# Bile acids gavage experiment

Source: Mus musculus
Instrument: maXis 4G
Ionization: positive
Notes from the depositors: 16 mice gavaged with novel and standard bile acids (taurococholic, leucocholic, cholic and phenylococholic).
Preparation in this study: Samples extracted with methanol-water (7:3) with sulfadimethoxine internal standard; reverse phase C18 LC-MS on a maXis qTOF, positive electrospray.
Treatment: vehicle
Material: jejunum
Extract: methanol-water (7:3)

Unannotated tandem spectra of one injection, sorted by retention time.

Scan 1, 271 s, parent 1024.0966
462.2627 29
463.2664 7
464.2757 6
478.2599 6
480.2751 41
481.2765 9
482.2776 5
483.2892 2
496.2621 6
498.2868 89
499.2890 29
500.2891 8
501.2890 3
514.2834 4
516.2977 100
517.2990 27
518.2947 10
519.3035 3
533.3207 2
999.5980 3
1011.5468 4
1013.5460 4
1013.5845 4
1014.5933 3
1015.5950 54
1016.5970 25
1017.6027 18
1018.6024 4

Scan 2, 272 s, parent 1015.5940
337.2517 9
462.2665 100
463.2686 30
464.2715 13
465.2794 3
480.2763 95
481.2721 29
482.2837 7
496.2708 3
498.2190 2
498.2866 82
499.2876 28
500.2890 7
516.2989 46
517.2975 11
518.3039 2
1015.6053 4

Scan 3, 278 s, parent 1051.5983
462.2662 17
463.2745 5
464.2770 2
480.2760 24
481.2773 9
482.2640 3
498.2836 40
499.2885 16
500.2965 3
516.2969 68
517.2955 24
518.3004 7
533.3223 59
534.3268 25
535.3194 7
538.2769 17
539.2795 4
1015.5882 3
1031.4458 2
1031.5862 100
1032.5042 4
1032.5894 70
1033.5841 35
1034.5834 11
1035.5919 5
1048.6183 7

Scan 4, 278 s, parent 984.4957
134.0598 4
150.0534 4
159.1045 3
175.1530 4
203.1513 5
208.0639 6
213.0881 3
325.1730 3
337.2473 12
338.2610 5
396.2465 4
462.2623 100
463.2722 31
464.2705 11
465.2657 5
469.3361 3
480.2751 53
481.2371 4
481.2815 18
482.2733 7
498.2882 36
499.2901 11
500.2822 9
516.2958 15
517.3021 13
518.2941 4
568.3427 3
852.4769 4

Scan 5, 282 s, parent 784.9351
319.2451 2
337.2477 8
413.2546 2
462.2681 52
463.2714 11
464.2666 4
480.2766 40
481.2791 10
482.2696 5
498.2861 41
499.2978 9
500.2942 3
501.2917 2
502.2568 2
516.2989 25
517.3022 8
520.2623 5
533.3210 4
538.1763 3
538.2783 100
539.2833 28
540.2823 7

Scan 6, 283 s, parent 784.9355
187.0913 2
337.2485 6
338.2521 5
340.1585 3
395.2535 2
413.2584 6
462.2656 70
463.2642 20
464.2693 8
465.2891 3
480.2745 50
481.2794 13
482.2796 4
498.2847 53
499.2911 11
500.2897 3
501.3002 2
504.2572 2
516.2980 27
517.2939 7
518.3020 5
520.2707 13
521.2863 3
522.2744 3
533.3235 6
538.2803 100
539.2850 30
540.2849 9

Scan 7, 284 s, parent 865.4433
126.0200 8
155.0801 9
181.0979 21
256.1275 37
280.1606 38
295.1382 13
308.1964 9
337.2505 15
338.2556 9
353.1819 15
394.2160 10
395.2081 12
408.2239 8
410.2284 8
412.2316 8
436.2144 85
437.2080 9
454.2317 16
462.2730 54
480.2739 13
498.2883 10
507.2800 9
520.2730 8
535.2814 100
536.2800 21
553.3042 34
610.3210 21
611.3121 11

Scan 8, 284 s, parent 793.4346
159.0797 4
227.0969 4
277.1927 4
337.2556 4
401.1606 4
413.2698 5
462.2643 100
463.2674 20
464.2709 17
480.2828 58
481.2795 32
498.2890 56
499.2841 11
500.3043 11
516.2977 42
517.3085 13
518.2974 12
520.2602 10
533.3268 29
534.2097 5
534.3339 5
538.2825 84
539.2161 5
539.2807 26
540.2719 16
541.2678 4
554.2505 4
589.2947 4

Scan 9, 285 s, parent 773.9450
319.2406 2
337.2499 11
338.2519 2
462.2652 100
463.2680 31
464.2653 10
480.2758 70
481.2784 20
482.2783 5
498.2867 66
499.2913 19
500.2890 7
516.2975 34
517.2996 10
518.2975 3
538.2826 3

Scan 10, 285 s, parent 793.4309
187.1077 7
319.2453 6
337.2546 11
338.2488 12
365.6986 8
366.1722 7
462.2650 100
463.2661 39
464.2764 18
480.2757 85
481.2815 34
482.2996 9
498.2829 100
499.2859 31
500.2859 11
516.2940 94
517.3009 13
518.2894 12
520.2681 10
533.3235 26
534.3286 12
538.2799 98
539.2369 9
539.2856 27
540.2855 16
541.2717 10
560.2618 11
561.2576 6

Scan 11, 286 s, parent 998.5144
337.2492 11
338.2532 3
462.2650 100
463.2666 28
464.2699 10
465.2638 4
480.2756 50
481.2823 17
482.2763 4
498.2865 41
499.2881 11
500.2947 2
516.2987 14
517.2968 5
518.3004 3

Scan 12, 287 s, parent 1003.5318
231.0651 3
260.1513 4
462.2668 47
463.2698 45
464.2720 22
465.2835 7
480.2766 62
481.2773 41
482.2842 11
483.2827 6
484.2923 4
487.9913 3
488.2493 6
498.2858 64
499.2891 68
500.2933 32
501.2840 8
516.2974 100
517.2980 66
518.2877 24
519.3200 4
520.2984 4
736.8705 3
745.3664 3
745.4110 3
745.8673 3
855.4291 3
993.1177 4

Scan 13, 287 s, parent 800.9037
203.0980 11
229.1594 9
234.1244 7
263.1412 9
318.2131 8
319.2497 10
337.2441 12
458.2357 7
462.2610 100
463.2703 37
464.2679 10
480.2791 65
481.2766 24
482.2757 10
498.2837 63
499.2882 39
516.2968 61
517.2939 17
518.2971 11
533.1827 9
533.3145 17
534.3221 11
538.2774 34
539.2895 10
540.2844 7
551.1907 21
571.3206 7
572.3071 7

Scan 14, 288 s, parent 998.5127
337.2514 13
338.2565 2
339.2578 2
462.2649 100
463.2690 35
464.2696 9
465.2666 3
480.2764 54
481.2802 15
482.2766 3
498.2858 41
499.2901 8
500.2896 4
516.2977 13
517.2967 5

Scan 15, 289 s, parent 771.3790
126.0236 3
180.1006 22
181.1055 4
208.0621 2
209.1321 2
227.1434 4
303.1686 30
304.1708 5
305.1850 4
319.2397 4
337.2516 19
338.2532 5
354.1705 3
356.1343 15
357.1371 3
462.2664 100
463.2676 22
464.2636 6
470.2644 2
480.2762 32
481.2161 4
481.2758 7
482.2767 4
498.2868 18
499.2947 4
500.2939 2
516.2993 3
517.2966 4

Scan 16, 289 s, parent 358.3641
119.0865 5
129.0711 6
184.2028 9
200.1960 15
202.0919 5
202.2137 17
229.1159 5
240.0770 7
243.0460 5
253.1935 5
358.3641 100

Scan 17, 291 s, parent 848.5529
126.0213 2
202.1213 2
219.1341 10
242.1419 2
263.1403 2
279.2323 2
311.1597 2
312.1553 2
329.1821 2
337.2492 12
338.2534 3
352.1562 2
355.2524 2
462.2655 100
463.2674 36
464.2672 7
480.2758 53
481.2821 14
482.2765 7
498.2857 30
499.2914 9
516.3021 9
517.3038 4
688.3881 2
689.3732 2
808.0005 5

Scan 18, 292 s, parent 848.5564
86.0966 7
110.0755 7
120.0821 7
126.0211 10
129.1060 7
219.1327 17
245.1866 8
255.2049 5
265.2121 6
297.2333 5
329.1805 7
337.2556 20
338.2533 9
340.1487 6
462.2657 100
463.2697 52
464.2680 25
468.2764 5
480.2716 65
481.2861 23
482.2905 9
483.2886 8
498.2882 33
500.2940 10
516.2952 14
533.1849 7
560.2466 6
808.0136 7

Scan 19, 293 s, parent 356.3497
89.1122 4
109.1038 5
141.0693 6
151.0654 4
161.0559 5
184.2036 8
185.2074 5
200.1999 25
202.2170 27
211.1054 4
356.3487 100

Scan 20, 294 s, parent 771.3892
121.0858 5
180.0992 28
291.1621 21
303.1668 100
304.1725 23
305.1849 15
337.2531 9
360.1269 7
462.2645 56
463.2740 16
479.1997 82
480.2037 25
480.2737 42
481.2213 8
481.2759 10
482.2725 5
498.2833 46
499.2779 8
499.3028 8
516.2990 22
517.3020 10
538.2747 5
595.3536 6
644.2782 12
645.2811 11
646.2831 5
769.3653 6
771.3846 8

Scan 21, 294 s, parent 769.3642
113.0715 7
157.1312 4
180.1022 90
181.1032 9
190.0681 4
204.0987 4
209.1334 5
291.1604 6
303.1688 100
304.1765 22
305.1766 5
337.2503 9
339.2655 5
343.1654 5
356.1346 7
360.1423 6
417.2099 5
439.2538 4
462.2648 29
463.2771 9
468.2478 9
469.2451 4
479.2042 23
480.2252 6
480.2763 11
498.2838 6
502.2503 4
538.2703 4

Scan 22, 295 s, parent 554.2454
86.0982 4
126.0196 4
147.1220 6
148.0044 23
177.0522 8
184.0687 10
215.1240 5
227.1438 4
293.2280 4
327.2527 4
337.2572 5
350.1735 5
357.2739 8
377.2859 5
395.2475 11
413.2635 13
439.3008 4
462.2598 6
484.2522 10
502.2602 13
503.2664 4
518.2216 5
520.2676 5
521.2646 5
536.2279 8
537.2339 4
538.2801 8
554.2426 100

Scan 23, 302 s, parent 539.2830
110.0757 5
148.0041 100
149.0081 5
149.9965 12
160.0444 4
173.0878 5
219.0952 4
318.2219 4
337.2514 12
359.2425 4
377.2423 15
391.2989 4
395.2510 30
396.2562 5
411.2529 11
413.2628 31
414.2731 5
423.2859 6
441.2859 4
459.3058 4
465.2734 4
484.2448 29
485.2500 17
486.2395 6
502.2627 22
503.2592 10
520.2765 10
521.2802 7

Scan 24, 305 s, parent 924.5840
129.1021 7
143.0807 2
159.0809 3
164.0351 2
214.1378 2
217.1291 2
228.1318 3
284.2011 4
337.2535 2
365.2771 6
383.2906 4
401.3032 4
462.2665 24
463.2678 6
464.2704 6
480.2810 11
481.2775 6
482.2904 3
498.2903 12
499.2926 3
500.2992 3
501.3228 2
516.3019 6
517.2946 3
520.2728 2
749.3406 3
922.0161 100
923.0148 20

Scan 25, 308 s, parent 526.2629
121.1016 8
135.0852 7
135.1145 15
144.0542 7
149.1293 7
150.0005 14
151.0750 100
152.0680 7
153.0802 7
159.0322 7
161.1006 8
169.0793 8
172.1137 7
175.0741 9
177.0928 12
184.0708 9
191.1049 31
192.1136 11
202.1711 7
243.2000 6
245.0737 7
253.1182 11
291.0772 9
319.2487 7
335.2298 7
337.2568 10
366.1881 7
423.2876 8

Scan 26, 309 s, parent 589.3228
86.0986 5
91.0598 5
116.0704 12
155.0843 3
159.0808 4
160.9684 4
176.1072 11
193.1625 4
199.1746 4
217.1294 3
220.0976 100
221.1003 21
229.1528 8
230.1536 3
269.1553 4
269.1934 4
271.1791 4
275.1035 3
287.1683 4
317.1591 4
317.1796 5
326.1095 4
333.1809 8
334.1872 5
361.1735 8
383.2103 3
417.3193 3
454.2058 4

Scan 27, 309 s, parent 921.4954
86.0958 5
284.1909 8
333.1880 5
334.2053 5
355.2605 8
356.2860 5
365.2744 7
373.2786 7
391.2908 15
431.2764 5
460.2535 7
462.2664 50
463.2678 7
464.2905 9
480.2741 68
481.2770 19
482.2907 13
498.2883 97
499.2794 16
500.3036 7
511.2456 5
512.2636 8
514.2287 8
516.2975 100
517.3012 23
535.3459 5
574.7399 5
921.5010 6

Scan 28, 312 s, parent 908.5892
84.0434 2
120.0825 2
244.0889 3
340.2812 2
357.1411 2
373.2756 2
391.2798 2
462.2637 12
463.2722 5
464.2239 3
464.2808 100
465.2845 31
466.2841 12
467.2859 2
480.2771 8
481.2910 2
482.2902 20
483.2940 5
498.2829 5
499.2852 3
500.3071 4
501.3022 3

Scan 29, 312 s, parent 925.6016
185.1624 3
217.1342 4
314.1437 4
383.2928 5
385.3112 4
462.2661 31
463.2687 13
464.2758 56
465.2494 4
465.2874 18
466.2916 4
480.2748 19
481.2767 5
482.2898 25
483.2945 4
486.2549 6
498.2858 9
500.3049 16
516.2976 8
517.3003 4
518.3253 8
520.2700 8
521.2743 5
522.2852 11
523.2816 3
922.0070 100
923.0171 39
924.0171 7

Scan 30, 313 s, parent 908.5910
102.0606 3
120.0810 4
126.0225 3
187.1050 4
216.0934 4
217.1373 5
228.1350 3
243.1751 3
244.0904 5
245.0856 4
337.2705 3
387.6541 4
462.2699 8
463.2729 4
464.2804 100
465.2826 36
466.2804 3
480.2787 11
481.2769 5
482.2931 27
483.2988 9
484.2962 3
498.2887 5
499.2966 4
500.3025 5
513.2596 4
538.2703 3
725.3130 4

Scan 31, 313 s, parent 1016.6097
136.0760 9
201.1613 4
244.0920 12
319.2015 4
337.2516 4
357.1796 4
462.2593 19
463.2688 14
464.2308 7
464.2807 100
465.2842 23
466.2800 10
470.2127 5
480.2792 41
481.2778 6
482.2895 64
483.2985 21
498.2862 35
499.2869 10
500.2980 20
501.3099 7
504.2675 7
516.2980 12
517.3270 6
520.2704 11
522.2833 19
523.2930 5
999.6023 5

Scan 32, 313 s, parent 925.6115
87.0591 4
102.0580 4
132.0947 4
171.1116 7
187.1109 5
229.1469 4
383.1938 4
416.2433 4
429.2999 4
431.2227 4
462.2679 16
464.2770 32
465.2809 10
480.2795 12
482.2827 17
483.2922 9
484.2920 6
486.2628 4
500.3058 8
501.3034 4
502.2612 5
515.2000 4
517.3246 6
520.2630 4
522.2824 15
922.0068 100
923.0075 40
924.0123 5

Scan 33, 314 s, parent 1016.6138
319.2003 11
462.2644 17
464.2815 100
465.2862 35
466.2814 8
480.2744 26
481.2788 11
482.2922 75
483.2946 25
484.2913 12
498.2891 54
499.2922 23
500.3016 74
501.3030 24
502.2968 10
504.2726 8
516.2948 23
517.3239 38
518.3305 13
520.2657 34
522.2773 23
523.2900 23
607.2906 8
997.5934 9
999.5889 60
1000.6088 18
1001.5936 13
1016.6106 13

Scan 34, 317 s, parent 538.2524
109.0980 4
148.0030 44
159.1042 5
175.1097 4
184.0675 6
189.1666 5
201.1648 7
213.1638 5
216.1046 4
242.1942 4
259.2387 5
285.1725 5
314.1329 5
333.2267 4
345.1776 5
377.2444 7
413.2678 6
465.2878 5
484.2559 7
486.2614 6
502.2260 6
502.2520 11
504.1967 5
504.2653 12
520.2554 18
521.2563 5
536.2268 6
538.2490 100

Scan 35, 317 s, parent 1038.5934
457.3260 4
464.2813 31
465.2901 12
466.2826 9
482.2878 15
483.2894 8
498.2856 4
499.2847 4
500.2977 18
501.3111 11
502.3081 6
504.2771 6
517.3258 5
520.2783 8
521.2752 5
522.2842 100
523.2838 31
524.2936 8
538.2814 7
539.3580 4
542.2451 5
544.2615 5
546.2776 4
999.6085 5
1000.5958 3
1001.5349 3
1021.5842 12
1022.5963 5

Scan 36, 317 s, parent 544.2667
81.0362 6
86.1036 5
95.0868 10
107.0858 7
121.1062 7
123.0841 9
123.1150 8
126.0195 6
131.0958 6
145.0906 7
177.1576 9
187.1526 6
205.0860 8
219.1064 5
251.1799 7
265.2019 5
267.1249 6
268.1897 7
316.1653 6
333.1780 6
398.1714 5
464.2719 9
480.4872 6
489.2649 6
508.2306 8
538.2364 11
542.2453 8
544.2637 100

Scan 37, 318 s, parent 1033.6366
203.0936 7
462.2619 14
464.2784 100
465.2885 31
466.2690 8
480.2731 11
481.2736 7
482.2932 65
483.2925 22
484.2900 14
491.2436 7
498.2880 11
499.2954 7
500.3047 77
501.3063 34
502.3018 13
503.3004 7
505.2703 7
517.3256 21
520.2661 21
522.2852 92
523.2870 22
529.3269 6
544.2677 10
965.4828 6
999.5948 15
1000.6016 16
1021.5690 10

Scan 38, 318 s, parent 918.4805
120.0845 23
121.0815 24
146.1143 27
166.0828 23
177.0610 19
299.1749 36
388.2190 23
419.2821 26
443.2437 19
464.2763 100
465.2768 19
500.3170 24
517.1722 19
522.2858 54
699.3535 20
899.3474 21
914.4888 20

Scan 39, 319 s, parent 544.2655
87.0581 4
93.0711 4
99.0867 4
121.0719 4
121.1009 5
135.1198 4
149.1244 5
160.0283 4
161.1293 5
180.1005 5
200.1430 4
229.1310 4
233.1628 5
251.1738 6
269.1936 4
270.1912 5
288.1286 4
299.1607 4
329.1716 4
344.1736 4
393.3078 5
411.3259 6
412.3235 6
461.3203 4
518.1791 4
521.2431 4
542.2465 6
544.2649 100

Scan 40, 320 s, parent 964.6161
117.0632 4
136.0777 10
147.1119 4
153.0412 4
173.1297 4
213.1156 4
214.1553 4
249.1457 4
312.1421 5
318.0875 4
326.1756 5
450.2102 4
464.2817 100
465.2811 39
466.2811 9
480.2672 5
482.2378 5
482.2942 38
483.2825 8
485.2963 4
499.2714 4
500.3025 53
501.3029 7
502.3129 5
522.2751 10
585.3075 4
849.5027 4
922.0237 4

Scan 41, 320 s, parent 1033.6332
297.1372 4
371.2359 4
397.2582 6
464.2793 100
465.2844 27
466.2806 8
480.2700 9
482.2901 38
483.2937 17
484.2831 4
485.2953 5
498.2790 10
499.2860 5
500.2339 5
500.3010 80
501.2938 18
502.3096 6
517.3354 6
522.2809 46
523.2832 10
524.2916 6
538.2744 5
544.2606 14
556.2669 5
983.5054 6
999.5879 12
1000.6277 6
1021.5532 6

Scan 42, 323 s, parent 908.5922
339.2699 2
464.2808 100
465.2834 28
466.2825 9
467.2807 2
482.2911 32
483.2949 10
484.2926 2
500.3021 43
501.3051 11
502.3056 4

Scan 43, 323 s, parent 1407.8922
339.2722 3
426.3197 3
427.3419 2
464.2803 13
465.2849 6
466.2831 3
482.2975 15
483.2830 4
484.2782 2
500.3016 84
501.3083 17
502.3044 5
522.2845 4
817.5793 4
834.6036 5
835.6087 4
908.5942 8
909.5760 3
910.6121 3
999.6019 100
1000.6005 63
1001.6030 32
1002.6203 7
1003.5854 3
1106.8605 2
1135.2681 2
1303.2151 3
1312.0592 2

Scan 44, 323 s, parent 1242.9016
355.2616 4
373.2724 12
374.2748 3
391.2837 3
426.3187 86
427.3223 23
428.3238 3
799.5726 3
817.5806 100
818.5834 53
819.5881 14
820.5902 3
834.6077 56
835.6115 29
836.6137 7
839.5630 3

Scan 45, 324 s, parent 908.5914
339.2662 2
464.2799 100
465.2835 29
466.2806 6
482.2900 39
483.2937 13
484.2907 3
500.3011 48
501.3029 15
502.3023 4

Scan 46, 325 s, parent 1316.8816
373.2744 2
464.2818 7
465.2843 3
482.2899 12
483.2975 4
500.3029 100
501.3049 26
502.3050 8
817.5887 2
908.5905 36
909.5933 22
910.5917 6

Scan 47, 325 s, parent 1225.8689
91.0582 2
355.2612 23
356.2650 8
357.2715 3
373.2714 95
374.2743 30
375.2768 7
391.2817 13
392.2809 3
431.2764 2
464.2808 5
500.3036 3
781.5612 4
799.5671 12
800.5718 12
801.5811 2
817.4327 2
817.5801 100
818.4659 2
818.5853 55
819.5845 12
820.5665 3
820.6084 3

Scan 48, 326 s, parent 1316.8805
203.0972 4
464.2737 11
465.2908 3
481.2789 2
482.2894 17
483.3013 5
484.2820 2
498.3413 4
500.2255 3
500.3015 100
501.3066 28
502.3049 6
522.2819 2
817.6052 4
908.5920 32
909.5948 16
910.5840 4
1138.1331 2
1254.9980 3

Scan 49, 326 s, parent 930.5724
355.2574 6
356.2664 3
373.2729 4
374.2741 4
397.2766 3
464.2817 12
465.2882 6
466.2797 4
482.2968 5
484.2942 4
486.2597 3
500.3061 5
501.2997 7
502.3030 3
504.2707 17
505.2838 3
522.2845 100
523.2855 38
524.2843 11
930.5626 2

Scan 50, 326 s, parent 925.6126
242.1382 6
323.2219 6
355.2691 16
373.2670 13
462.2654 27
463.2683 8
464.2798 100
465.2871 31
466.2832 12
480.2761 31
481.2774 9
482.2904 60
483.2954 22
498.2906 16
499.2995 7
500.2982 89
501.3014 28
502.2896 7
504.2786 11
516.2440 6
516.3112 10
517.3286 14
520.2781 9
522.2838 30
538.2838 7
922.0096 94
923.0081 45
924.0016 7

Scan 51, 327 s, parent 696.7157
86.0977 10
143.0831 12
175.1159 11
185.1593 7
201.0878 7
215.1405 12
242.1482 52
243.1275 16
243.1468 16
244.1260 13
246.1488 7
314.1754 9
317.1856 7
327.2307 9
355.2311 25
356.2160 11
374.2778 8
431.2369 13
432.2323 7
471.2271 7
484.2705 10
488.2571 100
489.2559 21
559.2947 55
560.2917 21
561.3056 11
672.3900 19
673.3776 9
